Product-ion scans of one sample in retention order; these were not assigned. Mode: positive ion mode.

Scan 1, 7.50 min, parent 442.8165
133.083 100
152.099 79
89.059 74
322.802 61
127.028 60
85.103 56
97.103 56
329.193 56
134.088 53
234.072 51
240.113 51
349.319 51
421.252 51
415.265 49
277.090 47
434.309 46
437.093 44
289.168 40
424.446 40
434.204 39
391.183 37
422.708 37

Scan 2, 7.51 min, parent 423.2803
423.276 100
83.087 25
113.131 23
238.071 21
421.774 19
199.028 18
407.903 18
405.357 17
421.304 17
89.055 16
325.117 16
390.724 16
307.672 15
419.206 15
116.006 14
85.101 13
125.130 13
198.921 12
247.247 12
308.004 12
219.130 11
372.350 11

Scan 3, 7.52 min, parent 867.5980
867.600 100
335.227 28
367.287 28
865.610 25
847.623 25
858.961 24
709.259 23
773.482 22
315.069 22
728.007 22
284.952 21
459.335 20
395.102 19
365.236 18
409.078 18
781.106 18
865.956 17
289.099 16
803.516 16
834.070 16
285.130 15
337.839 15

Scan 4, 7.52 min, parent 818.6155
818.619 100
133.083 45
816.080 34
343.317 29
134.093 21
796.706 20
815.584 20
177.112 19
173.143 18
299.291 18
444.304 18
115.032 18
119.070 18
795.318 17
429.247 15
653.080 15
814.516 15
415.248 14
473.233 14
816.638 14
117.085 14
236.142 14

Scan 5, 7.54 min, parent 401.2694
401.274 100
353.672 51
230.131 37
337.327 24
298.306 20
399.329 18
398.757 13

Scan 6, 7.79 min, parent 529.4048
529.405 100
450.382 28
449.381 24
526.437 22
374.832 21
133.086 20
209.114 20
393.291 20
417.238 19
517.460 19
221.133 17
332.853 14
469.212 14
451.308 13
457.305 13
233.146 12
433.241 12
486.868 7
216.077 6
340.009 6

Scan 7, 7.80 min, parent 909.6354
909.645 100
824.080 23
849.601 15
215.028 14
802.612 14
699.280 13
567.447 12
782.870 12
404.779 12
837.460 11
445.160 11
803.335 11
547.246 10
906.689 10
592.442 10
796.199 10
437.329 9
502.789 9
737.505 9
795.581 9
250.205 9
906.239 8

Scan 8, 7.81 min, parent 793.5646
793.564 100
673.499 15
730.535 12
554.876 9
115.109 9
784.159 9
662.806 9
759.391 8
111.081 8
249.195 8
470.819 8
603.467 8
648.969 8
305.079 7
682.359 7
790.692 7
432.744 7
789.538 7
791.577 7
398.959 6
405.281 6
622.330 6

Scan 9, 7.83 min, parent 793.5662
793.565 100
217.203 7
252.185 7
675.495 6
612.784 6
485.249 6
107.061 5
443.315 5
542.385 5
758.541 5
789.606 5
175.140 5
283.123 5
651.504 5
89.082 4
444.217 4
494.310 4
719.298 4
337.100 4
173.062 4
446.772 4
475.168 4

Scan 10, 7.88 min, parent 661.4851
661.486 100
599.386 5
201.163 5
256.138 5
117.090 4
409.337 4
658.400 4
115.084 4
189.119 4
115.064 4
176.133 4
351.231 4
447.177 4
448.255 4
659.430 4
191.129 4
371.245 4
253.195 3
405.290 3
137.019 3
309.128 3
582.409 3

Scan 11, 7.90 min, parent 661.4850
661.487 100
101.093 4
389.290 3
448.289 3
177.118 3
541.389 3
659.310 3
346.793 3
353.261 3
435.330 3
117.079 3
233.172 3
353.160 3
429.301 3
131.037 2
331.224 2
483.343 2
529.340 2
582.895 2
117.105 2
616.686 2
367.261 2

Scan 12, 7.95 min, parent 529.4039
529.408 100
184.895 4
509.421 4
371.107 4
464.752 4
449.095 3
291.104 3
527.372 3
223.057 3
285.047 3
435.073 3
291.128 3
300.040 2
414.795 2
270.095 2
391.001 2
523.387 2
393.743 2
484.693 2
526.754 2
525.822 2

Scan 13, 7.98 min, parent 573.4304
573.436 100
420.803 18
176.125 17
398.857 17
261.073 16
180.915 13
379.350 13
571.375 12
201.121 11
273.065 11
324.841 11
323.210 10
388.230 10
519.203 9
429.285 8
571.408 7
152.999 4

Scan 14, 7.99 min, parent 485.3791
485.381 100
173.145 5
214.153 5
207.141 5
117.090 4
97.100 4
464.694 4
313.199 4
469.355 4
199.140 3
447.306 3
465.394 3
315.016 3
483.379 3
338.175 3
483.241 3
371.167 3
465.347 3
482.086 3
315.235 2
464.419 2
483.315 2

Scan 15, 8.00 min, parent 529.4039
529.407 100
231.938 17
142.935 16
429.069 14
504.608 14
356.069 13
392.872 12
331.199 12
368.119 12
527.356 11
527.429 10
342.765 9
446.721 7
117.148 5
332.857 5

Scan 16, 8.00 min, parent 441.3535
441.357 100
132.986 14
284.814 12
437.817 11
203.008 10
334.279 10
424.355 9
324.808 8
404.848 8
406.420 7
436.015 7
398.728 5
90.979 4

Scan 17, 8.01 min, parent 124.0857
124.086 100
124.033 33

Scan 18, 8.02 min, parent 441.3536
441.353 100
159.116 11
284.814 9
285.116 9
439.401 9
181.123 9
439.497 8
184.889 8
425.298 7
438.955 4
81.046 2

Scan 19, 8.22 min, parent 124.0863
124.089 100
124.110 22

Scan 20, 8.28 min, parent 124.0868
124.087 100
124.034 16
123.093 13

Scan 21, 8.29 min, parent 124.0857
124.086 100
124.031 23
123.843 15
123.115 11

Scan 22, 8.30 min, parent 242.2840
171.105 100
111.117 88
186.088 79
190.053 73
140.118 55
186.994 45

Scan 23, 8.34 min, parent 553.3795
553.381 100
551.628 29
550.623 22
545.496 11
185.138 10
311.189 10
430.237 9
231.205 9
272.199 9
527.994 9
190.887 8
109.104 8
473.298 8
388.283 7
537.419 7
136.093 7
191.104 7
427.272 7
347.237 7
183.128 6
551.536 6
420.234 6

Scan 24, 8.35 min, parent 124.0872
124.087 100
123.093 15
123.965 7

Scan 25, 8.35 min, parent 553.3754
553.383 100
550.631 28
115.113 19
301.231 12
272.193 12
551.412 11
231.201 11
81.030 11
157.125 10
185.890 9
264.984 9
117.090 8
173.153 8
330.243 8
372.254 8
123.036 8
542.383 8
385.749 7
503.362 7
190.900 7
392.356 7
535.395 7

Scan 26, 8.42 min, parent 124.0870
124.086 100
107.059 21

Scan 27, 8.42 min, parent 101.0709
101.070 100

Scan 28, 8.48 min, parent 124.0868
124.086 100
105.952 16

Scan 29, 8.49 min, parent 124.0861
124.086 100
88.189 19

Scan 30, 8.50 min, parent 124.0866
124.086 100
123.091 18
123.967 16
123.635 5

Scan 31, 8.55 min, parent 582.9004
582.900 100
173.150 25
255.161 14
528.466 13
580.937 11
243.176 11
301.225 11
540.723 11
579.084 11
289.212 10
101.096 10
538.932 10
579.928 10
82.033 10
118.091 10
457.760 9
231.201 9
367.247 9
389.260 9
567.004 9
580.647 9
198.098 8

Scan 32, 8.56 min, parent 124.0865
124.086 100
124.111 10

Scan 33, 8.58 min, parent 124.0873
124.085 100
106.958 19

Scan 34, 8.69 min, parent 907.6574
184.865 100
765.767 93
624.644 81
873.588 74
854.865 67
603.415 60
387.265 56
904.595 56
175.136 53
190.906 53
690.438 53
184.894 51
904.535 51
903.709 47
775.208 44
871.070 44
284.817 42
675.687 42
757.632 42
903.757 42
904.709 40
105.072 37

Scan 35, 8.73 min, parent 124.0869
124.086 100
123.088 17
123.026 16
124.040 12

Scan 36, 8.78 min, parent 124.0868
124.086 100
108.065 4

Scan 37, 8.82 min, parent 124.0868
124.086 100
123.951 12
123.093 10
124.066 7

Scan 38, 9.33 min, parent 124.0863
124.086 100
123.091 10
124.113 5

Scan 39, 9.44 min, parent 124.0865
124.088 100
107.053 11

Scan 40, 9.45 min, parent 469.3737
469.377 100
259.142 22
287.176 21
272.979 20
264.929 17
336.805 17
452.469 16
158.966 12
453.249 12
200.836 5

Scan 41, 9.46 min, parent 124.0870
124.087 100
123.091 22
123.124 11
123.053 9
123.964 7
124.039 7
123.109 6

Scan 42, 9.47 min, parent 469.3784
469.385 100
287.178 26
285.814 22
368.770 22
123.082 21
344.863 20
467.400 18
135.003 17
272.085 15
425.735 14
252.856 14
284.754 12
287.149 12
404.000 9
219.192 4

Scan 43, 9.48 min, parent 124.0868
124.087 100
94.100 12

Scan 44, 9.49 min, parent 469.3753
469.378 100
404.957 23
299.026 19
173.149 18
353.223 17
466.561 16
352.838 15
424.742 13
110.880 5

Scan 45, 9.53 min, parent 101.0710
101.072 100
101.055 23
101.089 20

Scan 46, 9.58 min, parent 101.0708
101.072 100

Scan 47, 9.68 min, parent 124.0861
124.087 100
95.072 10

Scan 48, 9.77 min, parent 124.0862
124.087 100
110.047 10

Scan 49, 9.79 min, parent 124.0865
124.087 100
83.062 11

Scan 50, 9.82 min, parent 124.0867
124.087 100
96.450 20

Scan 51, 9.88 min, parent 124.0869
124.086 100
123.091 20
124.042 9

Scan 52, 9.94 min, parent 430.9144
226.949 100
90.977 33
226.979 28
419.854 28
429.212 27
260.882 24
429.255 22
345.007 21
429.321 21
227.958 19
158.970 18
206.900 16
362.907 16
261.971 14
388.841 13

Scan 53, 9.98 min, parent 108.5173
106.015 100
98.011 94
83.995 92
89.963 89
100.013 75
88.004 72
88.025 64
98.959 61
84.952 58
74.936 56

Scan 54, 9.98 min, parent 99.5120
97.013 100
88.025 85
97.031 69
88.004 61
88.992 59
98.003 56
78.998 54
79.017 51
95.019 44
74.934 39

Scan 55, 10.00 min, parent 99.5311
79.018 100
88.023 80
97.011 60
91.023 32
97.031 31
74.935 30
88.001 25

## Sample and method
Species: Homo sapiens
Mass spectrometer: maXis
Study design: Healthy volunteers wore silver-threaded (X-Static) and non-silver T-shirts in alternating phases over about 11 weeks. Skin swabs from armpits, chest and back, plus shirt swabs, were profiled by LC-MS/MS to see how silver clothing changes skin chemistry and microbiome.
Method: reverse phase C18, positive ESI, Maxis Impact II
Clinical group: healthy
Time: Week 7
Material: skin swab, armpit
Title: Lululemon clothes study
